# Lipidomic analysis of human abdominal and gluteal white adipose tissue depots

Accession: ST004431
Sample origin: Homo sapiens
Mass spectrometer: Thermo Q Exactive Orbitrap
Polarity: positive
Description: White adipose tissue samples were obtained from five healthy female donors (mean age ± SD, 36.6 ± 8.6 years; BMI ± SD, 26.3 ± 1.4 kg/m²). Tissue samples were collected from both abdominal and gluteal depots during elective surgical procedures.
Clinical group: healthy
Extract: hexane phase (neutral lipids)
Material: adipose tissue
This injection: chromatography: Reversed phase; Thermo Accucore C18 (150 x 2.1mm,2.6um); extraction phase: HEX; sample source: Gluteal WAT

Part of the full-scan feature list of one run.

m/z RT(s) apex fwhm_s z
1159.0600 1510 3.7e5 22 1
607.5676 1510 3.5e5 14 -
975.8722 1510 2.3e5 11 -
982.8131 1510 1.9e5 11 -
922.8814 1512 1.0e6 41 1
1164.0148 1512 2.2e5 22 1
587.5472 1512 1.4e5 474 -
597.4415 1512 1.1e5 79 -
897.8264 1515 9.8e5 16 1
969.8270 1515 2.1e5 14 -
920.8646 1520 3.7e5 17 1
275.2012 1520 9.8e4 52 -
1009.8581 1523 1.2e6 17 1
1133.0455 1523 1.7e5 16 -
925.8160 1523 1.3e5 11 -
719.8559 1523 1.1e5 52 -
702.5387 1523 8.9e4 22 -
1017.9588 1526 3.8e5 17 -
1028.9591 1526 1.7e5 14 -
479.2631 1526 1.1e5 93 -
552.1981 1526 1.0e5 44 -
972.9342 1529 1.0e6 16 1
977.8887 1529 5.8e5 13 1
828.8113 1531 1.0e5 85 -
388.2552 1531 1.0e5 33 -
627.5407 1531 1.0e5 348 -
866.8557 1534 3.7e5 16 1
871.8111 1534 3.0e5 16 1
324.2177 1534 9.9e4 52 -
808.7406 1534 8.6e4 30 -
927.8366 1537 3.6e5 38 -
924.8870 1537 2.3e5 22 -
983.8429 1540 7.8e5 16 1
251.1647 1540 8.7e4 19 -
417.3466 1542 1.3e5 163 -
528.4265 1542 9.2e4 66 -
373.2957 1542 9.1e4 300 -
531.4096 1545 9.8e4 24 -
356.2893 1545 9.3e4 33 -
1007.9004 1548 9.1e5 14 1
1042.9762 1548 4.4e5 16 1
918.8875 1548 2.3e5 11 -
825.6965 1548 2.1e5 434 -
852.7155 1548 1.9e5 378 -
1047.9321 1548 1.8e5 33 -
1028.9606 1548 1.3e5 11 -
665.4622 1548 9.5e4 30 -
739.6297 1548 9.3e4 92 -
537.3967 1548 9.2e4 74 -
712.6096 1548 9.1e4 19 -
363.9306 1548 8.5e4 30 -
946.9189 1551 1.0e6 25 1
951.8736 1551 6.9e5 25 1
877.7316 1551 3.7e5 434 -
896.7211 1551 1.1e5 44 -
871.7608 1551 9.0e4 30 -
828.7151 1553 1.8e5 405 -
862.7507 1553 9.4e4 33 -
879.7434 1556 1.3e6 426 -
279.1806 1559 1.0e5 201 -
981.8843 1562 6.3e5 17 1
920.9027 1562 6.2e5 19 1
925.8573 1562 4.4e5 19 1
957.8276 1562 1.5e5 14 -
454.2938 1562 9.1e4 74 -
941.8532 1564 1.1e6 22 1
827.7113 1564 2.9e5 383 -
631.8106 1567 1.0e5 71 -
363.1725 1567 8.6e4 22 -
1037.8892 1570 2.2e5 11 -
452.2350 1570 9.9e4 106 -
694.8339 1570 8.9e4 49 -
531.4096 1573 8.9e4 19 -
793.7133 1575 9.7e4 30 -
719.8560 1575 9.1e4 38 -
285.2987 1575 8.2e4 19 -
257.1370 1575 7.7e4 33 -
924.7524 1578 9.4e4 24 -
950.9125 1581 1.6e5 38 1
869.6996 1581 8.5e4 22 -
476.3599 1581 8.4e4 47 -
424.2034 1584 1.0e5 35 -
553.4614 1584 7.9e4 24 -
267.1590 1584 7.9e4 19 -
1011.8743 1586 1.9e5 11 -
324.2175 1586 8.6e4 49 -
340.2937 1589 1.0e5 360 -
651.3367 1589 9.2e4 44 -
726.6252 1589 9.1e4 84 -
1030.9761 1592 2.0e5 13 1
750.7949 1592 1.2e5 87 -
569.4350 1594 1.1e5 90 -
767.6608 1594 1.0e5 30 -
686.4406 1594 9.9e4 57 -
792.6728 1594 9.5e4 24 -
656.5832 1594 8.1e4 21 -
303.1587 1594 7.7e4 19 -
974.9499 1597 2.9e5 13 1
352.2470 1597 9.2e4 38 -
356.2892 1600 8.1e4 27 -
